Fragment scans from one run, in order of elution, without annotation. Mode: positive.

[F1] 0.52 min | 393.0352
very strong (over 60%)	275.0085	156.9812	174.9924	293.0198
strong (25 to 60%)	193.0023
medium (5 to 25%)	138.9705	294.0241	256.9982	110.9761	276.0114	128.9859	211.0131	190.9676
weak (up to 5%)	175.9963	149.0266	277.0129	146.9980	157.9852

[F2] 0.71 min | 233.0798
very strong (over 60%)	233.0830
strong (25 to 60%)	84.9608	86.0975
medium (5 to 25%)	144.9590	162.9682	100.9701	159.0336	113.9618	116.9669	165.0068	182.1198	109.0993	84.0821	147.0002	131.9702	190.9625	110.0743	216.1264

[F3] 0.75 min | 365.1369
very strong (over 60%)	365.1357
strong (25 to 60%)	281.1520
medium (5 to 25%)	329.1721	347.1804	96.0419	203.1426	293.1216	161.0744	134.0614	230.1409	231.1432	281.1125	102.8961	250.9340	283.0392	168.0620	188.1091	330.1824

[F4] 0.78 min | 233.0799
very strong (over 60%)	233.0810
medium (5 to 25%)	84.9578	190.9663	100.9674	181.0487	90.9508	162.9734	174.9887	125.9847	207.0158	140.1210	136.0786	144.9574	130.0650
weak (up to 5%)	167.0750	137.0591	145.9619	196.0689

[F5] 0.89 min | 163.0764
very strong (over 60%)	84.9602	105.0340
strong (25 to 60%)	163.0781
medium (5 to 25%)	102.9692	120.9855	116.9912	115.0009	154.0595	106.0307	124.9741	134.9495	117.0593	127.9761	98.9778	145.0216	99.0483	161.0730	107.0473

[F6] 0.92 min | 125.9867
very strong (over 60%)	84.9599
medium (5 to 25%)	82.0633	115.0310	102.9696	114.9658	95.0105	116.9363

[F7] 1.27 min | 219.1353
very strong (over 60%)	122.0593
strong (25 to 60%)	132.0989	84.9587	173.1312	105.0307
medium (5 to 25%)	116.0684	128.9458	106.9997	191.0101	116.9481	160.9995	111.0184	125.9827	210.0682	209.0379	86.0972	99.0457	176.1194

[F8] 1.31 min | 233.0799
very strong (over 60%)	233.0816	132.1017
strong (25 to 60%)	187.1447	84.9597
medium (5 to 25%)	86.0958	149.0132	196.1005	215.1406	145.0205	125.9875	127.0398	209.0782	129.9567	105.0340	163.0305	100.9697	195.0198	163.0005

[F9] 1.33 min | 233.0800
very strong (over 60%)	233.0794
strong (25 to 60%)	132.1017	187.1437	214.1097
medium (5 to 25%)	84.0411	86.0952	112.9913	193.0048	163.0286	215.1417	84.9566	142.1223	144.9590	165.0113	211.0124	100.9316	113.9626	144.9942

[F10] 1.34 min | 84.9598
very strong (over 60%)	84.9602
medium (5 to 25%)	78.0139

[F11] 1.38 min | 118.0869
very strong (over 60%)	118.0854
medium (5 to 25%)	99.0833

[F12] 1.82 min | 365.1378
very strong (over 60%)	365.1385
strong (25 to 60%)	329.1711
medium (5 to 25%)	281.1452	265.0025	145.8967	347.1923	311.1670	305.0943	160.9876	164.0842	194.1158	158.0793	363.2095	86.0951	143.0846	234.0845	84.0383	112.0053

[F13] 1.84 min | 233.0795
very strong (over 60%)	233.0811
strong (25 to 60%)	84.9594
medium (5 to 25%)	193.0045	162.9688	214.1074	196.0981	125.9862	205.0442	190.9631	198.0266
weak (up to 5%)	178.0628	115.9554	106.0396	100.0729	163.0052	163.0265	161.0117	145.0169

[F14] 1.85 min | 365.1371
very strong (over 60%)	365.1402
strong (25 to 60%)	281.1513
medium (5 to 25%)	329.1746	311.1656	329.1308	86.0947	170.0825	206.9207	263.0050	84.9573	102.0080	203.1511	122.0589	183.1785	357.2320	86.0590	236.1488	91.0509

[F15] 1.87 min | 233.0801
very strong (over 60%)	233.0806
strong (25 to 60%)	214.1089
medium (5 to 25%)	84.9592	143.9996	144.9601	105.0331	193.0026	165.0058	196.0975	125.9883	179.0162	97.0281
weak (up to 5%)	162.0103	85.0276	128.9894	140.1403	130.9657	163.0241

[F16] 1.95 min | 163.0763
very strong (over 60%)	84.9601	163.0782	105.0343
strong (25 to 60%)	102.9692
medium (5 to 25%)	125.9881	118.0656	146.0428	127.0707	130.0461	128.0810	107.0246	120.9794	91.0536	104.9628	146.0587	119.0781	145.1069	107.0839

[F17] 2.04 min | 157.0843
very strong (over 60%)	157.0851
medium (5 to 25%)	141.0906	97.0240	74.9755	134.9962	140.9982	112.0357	141.0700	135.0214

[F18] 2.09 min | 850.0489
very strong (over 60%)	807.9968
strong (25 to 60%)	675.9827
medium (5 to 25%)	245.9375	227.9290	248.9161	297.9356	433.9293	850.0461	299.9279	697.0051	167.9372	359.9426	656.9803	228.9089	327.0243	169.0547	404.4375	266.8380

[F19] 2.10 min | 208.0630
very strong (over 60%)	162.0542	149.0609	84.9593
strong (25 to 60%)	163.0277	178.9973	118.9412	144.0441	144.9597	100.9917	105.0344	181.0361	100.9307	130.9658
medium (5 to 25%)	88.9530	167.9877	192.1038	112.9921	118.9621

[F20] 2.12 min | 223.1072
very strong (over 60%)	120.0815
medium (5 to 25%)	128.9886	105.0323	178.0948	198.9655	194.9632	121.0872	201.0571	158.1042	118.9449	158.9625	93.0688	107.0474	136.9562	165.0944	78.9965	118.0894	195.0476

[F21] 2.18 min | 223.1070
very strong (over 60%)	120.0825
medium (5 to 25%)	85.0876	121.0874	105.0335	223.1067	117.0530	197.0016	202.0140	131.0454	118.9396	207.1422	216.9699	91.0570	142.9816	139.0741	145.9889	136.9382	113.9605

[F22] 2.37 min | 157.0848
very strong (over 60%)	157.0844
medium (5 to 25%)	141.0892	112.0294	110.1050	139.1143	111.9739	111.0413	77.0041	84.0802	84.9403
weak (up to 5%)	125.0229	149.0188	141.0543	146.9942	96.0584

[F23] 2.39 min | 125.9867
very strong (over 60%)	84.9590
medium (5 to 25%)	102.9703	110.9741	85.9626	106.0243	80.9413	85.0648	99.0816	114.0423

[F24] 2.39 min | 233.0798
very strong (over 60%)	233.0811
medium (5 to 25%)	163.0286	214.1043	162.9719	84.9591	144.9569	87.1001	105.0335	215.1146	86.0976	165.0077	190.9673	181.0357	143.9960	155.0670	224.0517	181.0834
weak (up to 5%)	145.0092

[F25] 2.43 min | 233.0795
very strong (over 60%)	233.0823
medium (5 to 25%)	214.1130	196.0960	129.1050	86.0938	102.9704	144.9600	87.0966	164.9824	115.0381	99.0793	130.9810	191.9710	143.0220	162.0064	125.9890	185.0936	98.0565

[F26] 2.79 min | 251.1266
very strong (over 60%)	251.1292
medium (5 to 25%)	120.0800	118.0319	214.1145	86.0965	177.0996	164.1365	158.0849	204.1412
weak (up to 5%)	176.1454	116.0627	193.0596	208.1341	132.0476	134.0924	123.0898	157.0884	229.1125

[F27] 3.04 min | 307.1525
very strong (over 60%)	307.1533
weak (up to 5%)	305.1363	137.0943	289.1414	247.1694	170.1187	86.0973	151.0615	150.0923	262.1849	133.1018	122.0636	216.1377	291.2099	105.0693	213.1137	120.0638	136.0628

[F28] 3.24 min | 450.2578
very strong (over 60%)	247.0882
strong (25 to 60%)	233.0822	95.0849	211.0635	201.0905	450.2548	383.1778	133.0535	229.0755	261.1100	109.0962	246.1411	448.3162	267.1225	189.1155	245.1397	188.1133	135.0767

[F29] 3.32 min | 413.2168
very strong (over 60%)	413.2165
medium (5 to 25%)	411.2876	217.1438	183.1054
weak (up to 5%)	123.0802	125.0981	367.1825	411.1970	235.0912	411.2373	83.0844	99.0424	393.2671	197.0792	295.9243	95.0449	119.0856	395.2259

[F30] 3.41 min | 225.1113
very strong (over 60%)	225.1109
strong (25 to 60%)	105.0312	149.0622
medium (5 to 25%)	95.0486	151.0751	209.1508	123.0769	94.0676	102.9462	181.1215	123.0047	154.1274	85.0673	99.0394	113.9638	184.0929	200.0900	135.0829

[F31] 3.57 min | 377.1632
very strong (over 60%)	258.1030
medium (5 to 25%)	179.0023	160.9916	197.0128	215.0233	197.0855	105.0342	295.0876	206.0906	259.1060

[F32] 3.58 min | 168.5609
very strong (over 60%)	105.0345
medium (5 to 25%)	166.0585	112.9913	77.0383	160.9930	133.0197
weak (up to 5%)	110.9771	155.0373

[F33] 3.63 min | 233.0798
very strong (over 60%)	233.0815
medium (5 to 25%)	99.0812	82.9810	125.9870	173.0698	227.0613	209.0717	183.0090	137.0650	152.0421	168.0454	143.1102
weak (up to 5%)	112.9987	200.0550	193.0154	169.0516	216.1689	151.0806

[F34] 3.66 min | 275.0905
very strong (over 60%)	275.0911
medium (5 to 25%)	245.0690	217.1436	273.0969	229.1007	215.0770	245.1423	181.1217	105.0382	250.1119	210.0957	205.0972	113.0968	82.0681	114.1153	170.0737	139.0065	264.0884

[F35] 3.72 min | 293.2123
very strong (over 60%)	293.2143
strong (25 to 60%)	95.0488	277.2194	123.0799	95.0860	111.0818
medium (5 to 25%)	81.0691	150.1001	155.1047	283.0273	83.0868	249.1467	275.2032	84.0867	151.1147	200.1015	165.1318	177.0092

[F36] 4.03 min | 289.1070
very strong (over 60%)	289.1052
strong (25 to 60%)	265.0993
medium (5 to 25%)	95.0838	111.0821	128.1448	199.1147	139.0070	143.1205	113.0596	101.0573	259.0840	261.1717	270.1621	106.0387	160.0790	205.0882	264.1938	86.0616

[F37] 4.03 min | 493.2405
very strong (over 60%)	493.2411
medium (5 to 25%)	491.3008	491.2611	491.3523	261.1092	105.0700	117.0619	156.0927	119.0507	264.0768	85.0277	189.1323	163.1140	81.0701	166.1706	431.7740	374.1803	461.2855

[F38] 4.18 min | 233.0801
very strong (over 60%)	233.0810
medium (5 to 25%)	169.0329	184.0923	203.1270	128.0181	147.1199	172.9774	173.1221	162.0784	95.0852	171.0469	97.9917	209.0710	165.0657	157.0162	165.9947	99.0428	125.0193

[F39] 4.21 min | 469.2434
very strong (over 60%)	469.2491
medium (5 to 25%)	467.2572	261.1114	93.0669	239.1328	99.0800
weak (up to 5%)	92.0589	467.3442	95.0810	266.8344	377.9846	237.1562	332.9615	309.2124	225.1546	233.0790	201.1709	250.2575

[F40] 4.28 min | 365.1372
very strong (over 60%)	365.1399
medium (5 to 25%)	126.0998	95.0864
weak (up to 5%)	249.1513	258.1868	298.1715	133.1075	221.0911	348.7084	363.2905	117.0285	168.1644	195.0999	210.1515	189.0771	81.0708	123.0461	162.1326

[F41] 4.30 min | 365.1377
very strong (over 60%)	365.1415
medium (5 to 25%)	363.1814	119.0866	347.3071	95.0845	77.0096	136.1187	147.1203	120.9346	230.1137	336.1870	160.9905	93.0706	363.2489	253.1115	363.1513	165.0936	195.0434

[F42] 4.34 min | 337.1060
very strong (over 60%)	337.1081
medium (5 to 25%)	335.2174
weak (up to 5%)	109.1047	318.2053	290.1943	176.0688	292.1684	277.1861	130.1272	138.1167	275.2028	276.2096	194.0827	199.1380	197.0164	150.0721	205.1649	249.1398

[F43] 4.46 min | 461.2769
very strong (over 60%)	444.3275	426.3250	245.1425	125.0988
strong (25 to 60%)	273.1735	264.2696	396.3107	227.1299	171.0993	217.1457	443.2630	261.1144	112.1143	427.3293
medium (5 to 25%)	199.1367	262.2495	299.1738	189.1137

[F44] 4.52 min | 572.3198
very strong (over 60%)	488.2788
strong (25 to 60%)	188.0905	152.0752	122.0606	261.1098	489.2779	227.1263
medium (5 to 25%)	569.3273	569.3679	570.3322	536.3114	365.1479	518.2897	410.2678	553.3367	367.2522	572.3227	245.1353

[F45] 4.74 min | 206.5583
very strong (over 60%)	105.0335
strong (25 to 60%)	197.0143	179.0013
medium (5 to 25%)	81.0318	150.1250	147.9885	106.0345	78.0487	77.0355
weak (up to 5%)	195.0489	130.9478	162.9897	118.9992	95.0492	125.0871

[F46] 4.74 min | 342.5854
very strong (over 60%)	105.0337	149.0610
strong (25 to 60%)	283.0274
medium (5 to 25%)	265.0154	163.0782	284.0276	285.0288	239.0014	77.0385	106.0366	150.0642

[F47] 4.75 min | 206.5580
very strong (over 60%)	105.0338
strong (25 to 60%)	179.0050
medium (5 to 25%)	150.1274	77.0361	94.0646	160.9936	183.0062	166.0000	196.1075	186.0492	81.0344	197.0100	149.0621	95.0542
weak (up to 5%)	84.9604	82.0377	141.0674	195.0391

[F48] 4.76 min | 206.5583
very strong (over 60%)	105.0339
strong (25 to 60%)	197.0154
medium (5 to 25%)	160.9920	178.9984	81.0295	106.0383	198.0197	77.0370	150.1285	184.0086	165.9930	84.9588
weak (up to 5%)	182.9765	144.0015	204.0512

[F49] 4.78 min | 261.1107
very strong (over 60%)	261.1126
medium (5 to 25%)	84.0538	218.1494	156.0706	105.0726	213.1767	105.0326	179.9750	253.1597	98.9850	83.0853	95.0871	160.9906	137.0592	92.0534	189.0416	250.1461	79.0527

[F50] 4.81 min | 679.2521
very strong (over 60%)	365.1383	337.1058
medium (5 to 25%)	366.1344	338.1018	619.2299	160.9940	363.1756	367.1499	263.2438	407.0669	179.0007	620.2313	658.3652
weak (up to 5%)	371.2566	463.2590	469.0478	635.2050	371.0824

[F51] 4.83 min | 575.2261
very strong (over 60%)	337.1046
strong (25 to 60%)	261.1102
medium (5 to 25%)	338.1100	97.1023	109.1037	227.1315	415.2337	262.1180	245.1392	255.1419	263.1708
weak (up to 5%)	212.1416	339.1118	261.2220	270.1395	291.2015	198.1372	449.2151

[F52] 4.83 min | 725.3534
very strong (over 60%)	411.2399
strong (25 to 60%)	337.1062
medium (5 to 25%)	227.1292	416.2334	412.2400	411.1742	186.0400	352.2184	327.8293	306.0201	196.0749	215.0377	353.2324	723.4230	409.2139	531.6406	147.9854	292.8551

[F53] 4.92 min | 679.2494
very strong (over 60%)	365.1365	337.1055
medium (5 to 25%)	366.1408	677.4370	677.3726	369.1954	119.0857	149.0647	367.2527	187.1208	371.1757	227.1257	273.1249	363.2163	355.2039	251.0996	165.1449	193.0945

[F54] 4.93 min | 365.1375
very strong (over 60%)	365.1405
medium (5 to 25%)	165.0526	83.0508	319.2298	193.0764	109.1026	149.0572	199.1098	145.0808	217.0736	99.0806	259.0514	233.1447	363.2126	201.1629	149.0978	223.0648	79.0546

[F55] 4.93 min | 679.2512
very strong (over 60%)	365.1371	337.1075
medium (5 to 25%)	366.1430	677.3882	338.1068	137.0293	123.0799	166.0989	251.1389	239.0485	309.1739
weak (up to 5%)	677.4401	342.1172	294.2112	407.0614	305.1300	460.7575	196.1212

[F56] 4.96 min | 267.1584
very strong (over 60%)	267.1603
medium (5 to 25%)	174.9945	123.1166	116.9870	213.0448	225.2234	87.0790	249.1441	95.0831	198.1216
weak (up to 5%)	249.0663	216.0266	264.0399	238.2124	167.1380	214.1623	124.1187	147.0911

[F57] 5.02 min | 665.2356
very strong (over 60%)	351.1212
strong (25 to 60%)	337.1059
medium (5 to 25%)	352.1251	338.1083
weak (up to 5%)	133.0898	663.4349

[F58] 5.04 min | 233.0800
very strong (over 60%)	233.0809
strong (25 to 60%)	193.0063
medium (5 to 25%)	119.0497	120.0481	144.0794	102.0257	99.0464	101.0183	166.0833	183.1392	105.0350	129.0241	174.1554	219.2188	147.9852	111.0410	199.1091	229.0370

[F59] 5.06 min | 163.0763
very strong (over 60%)	163.0778	119.0483
strong (25 to 60%)	105.0338
medium (5 to 25%)	106.0390	130.9381	122.0197	84.9594	101.0952	81.0693
weak (up to 5%)	145.0861

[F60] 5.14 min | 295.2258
very strong (over 60%)	295.2262
strong (25 to 60%)	125.0969	237.2206
medium (5 to 25%)	97.0667	277.2237	97.0999	81.0705	279.2372	167.1419	119.0877	135.1140	83.0859	163.1503	107.0884	172.9460	293.2301	189.1321	157.1196

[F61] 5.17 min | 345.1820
very strong (over 60%)	345.1843
strong (25 to 60%)	163.0760	105.0341
medium (5 to 25%)	289.1181	77.0397	136.9325	164.0775	232.1773
weak (up to 5%)	343.1475	267.0329	201.0192	167.0688	161.0837	149.1375	233.0600	297.0981	77.0042	112.9921

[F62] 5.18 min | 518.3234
very strong (over 60%)	104.1065	459.2520
strong (25 to 60%)	518.3274
medium (5 to 25%)	515.3170	515.8140	184.0747	86.0955	460.2517	485.7822	233.0792	478.3377	210.9690	118.9201	313.2738	195.1422	198.9660	105.1056	415.2115

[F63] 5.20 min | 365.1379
very strong (over 60%)	365.1347
medium (5 to 25%)	363.2606	363.1835	151.0787	145.0991	237.1035	107.0870	294.2462	324.7464	221.1416	139.0781	212.2043	247.1295	160.0887
weak (up to 5%)	117.0722	275.1728	279.0897	239.1217

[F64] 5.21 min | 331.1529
very strong (over 60%)	149.0602	331.1551
medium (5 to 25%)	105.0330	268.1545	284.2080	250.1851	189.0901
weak (up to 5%)	77.0078	189.0499	151.0654	323.1534	184.0756

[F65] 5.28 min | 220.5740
very strong (over 60%)	105.0338
strong (25 to 60%)	197.0132
medium (5 to 25%)	215.0257	179.0051	160.9914	209.0674	77.0380	106.0371	112.9670	207.0619	197.2471	103.0557	138.0305	204.9663	165.0464	117.0028	179.9752
weak (up to 5%)	110.9507

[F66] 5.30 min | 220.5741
very strong (over 60%)	105.0336
strong (25 to 60%)	215.0244	197.0147	77.0392
medium (5 to 25%)	135.1188	179.0008	160.9894	200.9854	161.0967	79.0526	81.0280	202.0130	117.0030	165.9915	170.9713	219.0375	152.9583	148.9923

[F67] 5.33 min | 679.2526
very strong (over 60%)	337.1069	365.1372
strong (25 to 60%)	338.1074
medium (5 to 25%)	366.1370
weak (up to 5%)	339.1135	133.0923	337.2166

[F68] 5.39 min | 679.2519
very strong (over 60%)	365.1386	337.1064
medium (5 to 25%)	366.1397	338.1098
weak (up to 5%)	367.1381	677.4047

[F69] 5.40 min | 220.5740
very strong (over 60%)	105.0337
medium (5 to 25%)	160.9884	197.0131	179.0014	77.0394	215.0281	182.9796	209.0683	110.0878	163.0027	137.0956	118.0077	202.0150	135.1143
weak (up to 5%)	81.0681	198.0113	198.9541	184.9896

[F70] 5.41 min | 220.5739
very strong (over 60%)	105.0340
medium (5 to 25%)	197.0137	215.0223	179.0036	77.0384	198.0169	106.0366	160.9903	184.0085	180.0093	209.0683	212.9861
weak (up to 5%)	95.0487	93.0011	191.0581	156.9803

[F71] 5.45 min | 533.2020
very strong (over 60%)	362.1294
strong (25 to 60%)	105.0337	163.0767
medium (5 to 25%)	301.1104	503.1391	160.9919	363.1321	179.0035	197.0130	215.0238	399.1142	521.1522
weak (up to 5%)	164.0803

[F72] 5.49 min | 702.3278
very strong (over 60%)	365.1375	163.0762
medium (5 to 25%)	105.0339	164.0795	366.1400	343.1555

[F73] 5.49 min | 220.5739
very strong (over 60%)	105.0340
strong (25 to 60%)	163.0748	215.0253
medium (5 to 25%)	197.0130	179.0030	160.9887	77.0380	106.0364	95.0487	179.9726	209.0644	182.9899	199.0053	128.9665	201.9816	209.0291	123.0782	148.9758

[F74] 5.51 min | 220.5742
very strong (over 60%)	105.0334
strong (25 to 60%)	197.0142	163.0766
medium (5 to 25%)	179.0008	160.9934	77.0391	106.0358	215.0208	147.9875	165.9983	209.9994	155.0400
weak (up to 5%)	92.9285	78.0419	81.0337	179.9712

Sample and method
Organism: Homo sapiens
Acquired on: maXis
Study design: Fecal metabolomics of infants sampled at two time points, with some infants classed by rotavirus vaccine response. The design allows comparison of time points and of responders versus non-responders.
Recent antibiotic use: <1 month
Material: stool
Extract: ethanol extraction
Project: CMI - UVA Fecal Metabolomics 10.11.2018
Repository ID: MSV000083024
